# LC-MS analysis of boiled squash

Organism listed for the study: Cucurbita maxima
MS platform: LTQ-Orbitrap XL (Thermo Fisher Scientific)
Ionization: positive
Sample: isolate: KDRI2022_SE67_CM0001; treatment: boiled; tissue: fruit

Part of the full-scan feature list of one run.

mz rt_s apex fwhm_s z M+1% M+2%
1255.816 3215 6.2e4 12 1 100 38
545.402 3216 1.7e5 21 1 38 -
617.420 3218 1.9e5 17 1 49 13
399.211 3218 1.8e5 12 1 18 -
540.447 3218 1.1e5 23 1 28 -
235.174 3222 2.2e5 5 - - -
282.221 3224 7.6e4 14 - - -
501.376 3225 2.8e5 21 1 24 -
378.042 3225 1.7e5 23 - - -
496.421 3225 1.3e5 20 1 30 -
235.194 3225 7.5e4 30 - - -
236.189 3225 7.0e4 21 - - -
623.407 3228 5.3e5 31 1 40 8
457.350 3233 3.8e5 23 1 22 -
452.394 3233 7.4e4 21 1 32 -
601.424 3235 2.6e5 18 1 44 8
565.404 3235 1.4e5 15 1 46 -
235.191 3235 1.4e5 35 1 12 -
1111.126 3235 1.3e5 17 1 38 -
615.404 3235 8.6e4 61 1 33 -
257.162 3238 8.4e4 49 - - -
431.183 3238 8.1e4 14 - - -
483.344 3238 7.5e4 20 1 23 -
413.324 3241 3.6e5 24 1 23 -
408.368 3242 7.9e4 24 - - -
235.176 3247 3.4e5 21 - - -
839.495 3247 9.3e4 85 1 50 -
1080.886 3247 8.5e4 8 - - -
1102.627 3247 6.8e4 31 1 66 -
235.186 3248 3.4e5 44 - - -
376.050 3248 8.3e4 60 - - -
821.908 3250 3.6e5 97 - - -
601.425 3250 1.4e5 17 - - -
235.166 3250 6.4e4 27 - - -
1111.627 3251 9.2e4 15 - - -
1110.625 3251 8.0e4 23 - - -
861.477 3251 7.5e4 60 - - -
181.122 3253 8.9e4 32 - - -
158.964 3253 6.7e4 37 - - -
103.956 3253 6.4e4 79 - - -
369.297 3254 3.4e5 23 1 23 -
832.397 3254 9.6e4 35 - - -
1124.645 3254 8.4e4 52 - - -
584.473 3254 6.9e4 18 - - -
566.407 3254 6.9e4 18 1 30 -
553.595 3254 6.8e4 21 - - -
358.980 3254 6.4e4 186 - - -
685.465 3257 6.5e4 17 - - -
226.951 3259 9.9e4 35 - - -
235.195 3260 6.1e4 9 - - -
821.406 3264 4.3e5 100 1 41 -
871.416 3265 7.2e4 53 - - -
822.910 3265 6.5e4 52 - - -
1036.666 3267 1.6e5 108 - - -
1109.681 3267 1.5e5 105 - - -
1105.668 3267 8.0e4 39 - - -
832.899 3267 7.9e4 43 2 51 -
945.435 3267 7.7e4 43 - - -
235.184 3274 3.8e5 80 - - -
376.046 3274 1.1e5 64 - - -
235.176 3277 3.8e5 12 - - -
376.030 3277 1.2e5 12 - - -
793.566 3279 3.3e5 24 1 27 -
235.192 3279 1.0e5 28 - - -
1197.680 3283 2.8e5 28 2 134 -
865.505 3283 2.1e5 28 - - -
813.491 3283 1.9e5 24 1 51 12
335.258 3283 6.6e4 19 - - -
595.472 3283 6.6e4 19 1 36 -
1199.685 3283 6.0e4 24 - - -
1383.810 3284 2.9e5 21 1 85 39
775.536 3286 1.1e5 19 1 48 -
407.245 3287 6.0e4 25 - - -
1198.683 3289 2.5e5 30 - - -
866.509 3289 1.1e5 30 1 38 -
565.404 3289 7.1e4 12 1 40 -
1199.184 3290 1.5e5 27 - - -
235.169 3290 1.0e5 10 - - -
933.493 3290 6.0e4 33 - - -
235.175 3296 3.2e5 37 - - -
103.956 3296 6.9e4 35 - - -
235.174 3298 2.8e5 41 - - -
235.187 3299 1.9e5 8 - - -
256.263 3301 5.9e5 15 1 16 -
1080.552 3301 7.1e4 17 1 29 -
257.162 3302 8.7e4 20 - - -
822.409 3304 1.8e5 20 1 11 -
822.910 3304 6.2e4 23 - - -
821.406 3307 5.1e5 23 2 87 -
1109.681 3307 1.4e5 17 - - -
832.397 3307 9.6e4 20 2 87 -
839.495 3307 8.6e4 21 1 55 -
158.964 3307 8.2e4 17 - - -
1080.887 3307 6.0e4 24 - - -
929.226 3309 3.1e5 22 1 78 53
729.447 3309 1.2e5 21 - - -
226.952 3309 1.1e5 17 - - -
235.163 3309 8.6e4 14 - - -
945.200 3309 8.4e4 15 1 69 76
861.477 3309 7.0e4 20 - - -
376.027 3313 8.9e4 48 - - -
1361.237 3319 1.0e5 27 - - -
569.298 3321 1.0e5 24 2 62 -
455.128 3321 6.4e4 14 - - -
1189.611 3324 2.5e5 29 1 60 24
1099.642 3324 2.1e5 20 1 60 32
775.536 3324 8.9e4 20 1 54 16
1137.598 3324 7.6e4 26 1 49 -
376.030 3324 7.5e4 12 - - -
1116.668 3325 5.2e5 20 1 66 27
235.175 3325 3.2e5 41 - - -
1359.733 3325 1.8e5 29 2 148 -
235.191 3325 1.3e5 68 - - -
457.350 3325 1.2e5 15 - - -
924.270 3325 1.1e5 21 1 62 55
897.627 3325 9.6e4 41 1 58 -
235.169 3327 1.4e5 32 - - -
1361.737 3327 6.5e4 21 - - -
613.242 3330 6.1e4 12 1 35 -
413.323 3336 1.1e5 22 - - -
376.046 3340 9.7e4 12 - - -
685.436 3342 4.9e5 44 1 39 -
937.586 3342 2.9e5 24 1 54 19
615.258 3342 2.2e5 13 1 42 8
235.169 3343 1.3e5 18 - - -
1109.680 3343 1.2e5 12 - - -
1124.638 3343 1.1e5 10 - - -
1110.665 3343 9.8e4 89 - - -
1201.551 3343 9.2e4 10 1 74 -
369.297 3345 1.2e5 16 1 18 -
235.176 3349 2.2e5 19 - - -
235.188 3349 1.8e5 18 - - -
103.956 3349 6.1e4 38 - - -
962.647 3352 8.8e4 54 - - -
633.150 3354 2.0e5 9 1 43 25
649.360 3354 1.4e5 14 1 28 -
376.026 3354 8.0e4 29 - - -
235.194 3354 7.6e4 8 - - -
628.195 3355 2.3e5 14 1 39 29
736.533 3355 1.5e5 20 1 41 14
832.397 3357 1.1e5 49 - - -
1124.644 3357 9.6e4 60 - - -
714.552 3357 8.4e4 26 1 58 -
821.907 3358 3.9e5 63 - - -
235.185 3358 3.4e5 30 1 12 -
822.409 3358 1.8e5 68 1 10 -
1109.664 3358 1.2e5 139 - - -
1035.664 3360 1.7e5 71 1 80 39
723.379 3360 1.4e5 77 - - -
1110.686 3360 1.0e5 71 1 43 -
1003.244 3360 1.0e5 80 1 86 -
158.964 3360 9.1e4 52 - - -
839.495 3360 8.3e4 62 - - -
797.398 3360 7.3e4 66 - - -
1080.219 3360 6.4e4 9 1 65 -
1284.680 3360 6.3e4 65 - - -
610.184 3361 2.1e5 36 - - -
215.125 3361 1.3e5 201 - - -
861.477 3361 8.4e4 60 1 48 -
945.435 3361 6.9e4 72 - - -
919.738 3361 6.8e4 56 - - -
893.722 3361 6.6e4 32 - - -
871.416 3361 6.0e4 75 1 71 -
1123.732 3364 6.0e4 59 - - -
235.175 3366 4.0e5 24 - - -
235.185 3366 3.2e5 54 1 11 -
376.027 3366 1.1e5 21 - - -
611.183 3366 7.3e4 38 - - -
1005.242 3371 6.7e4 78 - - -
813.512 3371 6.5e4 21 1 50 -
226.951 3372 1.4e5 53 - - -
639.402 3372 1.1e5 35 1 52 -
1225.832 3372 6.0e4 18 - - -
601.425 3376 1.4e5 23 1 42 -
591.260 3376 1.3e5 16 - - -
376.046 3376 1.0e5 50 - - -
599.409 3376 7.4e4 42 - - -
1080.552 3376 6.7e4 57 - - -
307.988 3376 6.3e4 9 - - -
1223.826 3378 1.8e5 19 1 89 -
639.381 3378 8.7e4 24 - - -
821.406 3382 5.3e5 63 - - -
235.175 3382 3.1e5 32 - - -
282.279 3382 2.2e5 20 - - -
1109.680 3382 1.1e5 15 - - -
822.910 3384 6.2e4 55 - - -
832.898 3392 8.9e4 57 - - -
235.187 3395 1.8e5 8 - - -
235.192 3398 1.2e5 12 1 15 -
1110.665 3404 6.7e4 50 - - -
235.186 3405 3.4e5 24 - - -
1280.722 3405 2.1e5 15 1 109 -
378.043 3405 1.6e5 6 - - -
378.047 3405 1.1e5 11 - - -
337.274 3405 7.0e4 12 - - -
471.105 3407 2.9e5 8 - - -
1031.589 3407 2.7e5 17 1 60 24
979.576 3407 1.2e5 15 1 52 -
473.103 3407 1.0e5 8 - - -
131.962 3408 4.9e5 5 - - -
